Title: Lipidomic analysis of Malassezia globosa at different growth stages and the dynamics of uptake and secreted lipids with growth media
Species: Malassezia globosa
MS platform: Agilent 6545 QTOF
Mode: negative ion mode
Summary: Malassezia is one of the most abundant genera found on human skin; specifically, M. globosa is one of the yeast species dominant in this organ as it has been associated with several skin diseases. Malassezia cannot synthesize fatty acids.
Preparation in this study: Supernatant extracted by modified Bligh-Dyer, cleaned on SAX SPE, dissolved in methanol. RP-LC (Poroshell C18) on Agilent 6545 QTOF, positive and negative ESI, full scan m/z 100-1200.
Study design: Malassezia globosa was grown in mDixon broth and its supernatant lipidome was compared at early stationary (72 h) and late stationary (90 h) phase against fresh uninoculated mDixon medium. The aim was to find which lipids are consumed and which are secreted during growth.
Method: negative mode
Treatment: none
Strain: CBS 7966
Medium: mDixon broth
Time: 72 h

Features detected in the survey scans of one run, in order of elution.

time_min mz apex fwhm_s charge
19.23 224.030 9.8e2 5 -
19.23 1158.167 8.8e2 3 -
19.23 146.012 1.7e3 6 -
19.23 162.007 1.2e3 2 -
19.23 233.030 9.5e2 8 -
19.24 313.079 1.7e3 7 -
19.24 160.008 1.0e3 5 -
19.24 116.929 1.6e3 7 -
19.24 240.061 1.0e3 5 -
19.24 1496.364 9.0e2 3 1
19.26 505.320 9.3e2 4 -
19.26 462.313 1.2e3 9 -
19.26 234.026 1.0e3 8 -
19.27 145.049 1.7e3 4 -
19.27 1033.905 1.2e3 5 1
19.28 459.316 1.7e3 31 -
19.28 206.014 1.1e3 9 -
19.29 255.235 9.5e2 5 -
19.29 443.320 9.2e2 25 -
19.30 503.323 1.1e3 11 -
19.31 149.008 9.1e2 3 -
19.31 1036.995 9.0e2 6 -
19.32 297.047 9.5e2 2 -
19.32 247.062 8.9e2 7 -
19.34 149.005 1.3e3 17 -
19.34 1176.781 8.8e2 9 -
19.34 142.925 1.2e3 3 -
19.34 430.307 8.6e2 3 -
19.37 128.998 1.5e3 11 -
19.37 134.865 1.2e3 8 -
19.37 560.330 8.7e2 20 -
19.38 112.006 1.4e3 4 -
19.38 556.372 9.8e2 6 -
19.38 132.013 1.6e3 6 -
19.38 1159.168 1.2e3 5 -
19.38 607.459 1.1e3 4 -
19.38 168.837 8.8e2 4 -
19.39 558.314 8.5e2 5 -
19.40 249.021 1.2e3 10 -
19.40 1160.168 1.0e3 5 -
19.40 1157.169 9.1e2 7 -
19.41 216.015 1.1e3 4 -
19.42 156.014 1.4e3 12 -
19.42 235.023 1.3e3 2 -
19.42 1158.169 1.1e3 6 -
19.43 501.309 1.3e3 5 -
19.43 105.017 1.0e3 8 -
19.43 413.311 1.0e3 4 -
19.44 429.282 9.7e2 3 -
19.44 321.211 8.5e2 7 -
19.45 193.012 1.1e3 4 -
19.45 116.025 9.3e2 2 -
19.45 189.023 9.7e2 4 -
19.45 247.025 8.6e2 6 -
19.46 177.002 1.0e3 4 -
19.48 255.234 1.0e3 3 -
19.49 532.319 1.3e3 12 1
19.49 712.582 9.1e2 10 -
19.49 206.013 1.1e3 2 -
19.49 145.897 1.1e3 4 -
19.50 557.370 9.7e2 22 1
19.50 201.056 9.0e2 4 -
19.50 148.008 9.1e2 7 -
19.51 811.578 8.9e2 5 -
19.53 513.328 1.6e3 4 -
19.53 490.313 1.1e3 12 -
19.53 107.025 8.3e2 4 -
19.54 104.997 1.8e3 11 -
19.54 174.025 9.9e2 3 -
19.54 1176.781 8.4e2 6 -
19.55 472.315 1.2e3 20 -
19.56 175.873 1.4e3 3 -
19.56 825.629 1.0e3 10 1
19.56 461.330 1.0e3 3 -
19.56 453.291 1.0e3 7 -
19.57 218.052 8.6e2 8 -
19.57 460.334 8.3e2 10 -
19.57 162.007 8.2e2 11 -
19.58 429.284 8.7e2 6 -
19.58 458.318 1.2e3 3 -
19.60 1449.341 1.0e3 6 1
19.60 1452.336 8.6e2 4 1
19.60 607.464 8.6e2 6 -
19.61 170.833 1.1e3 6 -
19.61 257.938 1.1e3 3 -
19.62 428.307 9.0e2 14 -
19.62 154.984 8.6e2 4 -
19.62 461.329 1.3e3 4 -
19.62 1451.341 1.1e3 5 -
19.63 149.004 1.2e3 3 -
19.63 118.000 9.5e2 5 -
19.63 192.015 9.3e2 3 -
19.63 219.028 8.7e2 12 -
19.63 339.328 8.6e2 11 -
19.63 490.321 8.4e2 6 -
19.65 559.328 1.2e3 12 -
19.65 418.326 1.3e3 9 -
19.69 275.169 8.6e2 6 -
19.69 1423.291 1.2e3 5 -
19.69 415.312 1.1e3 3 -
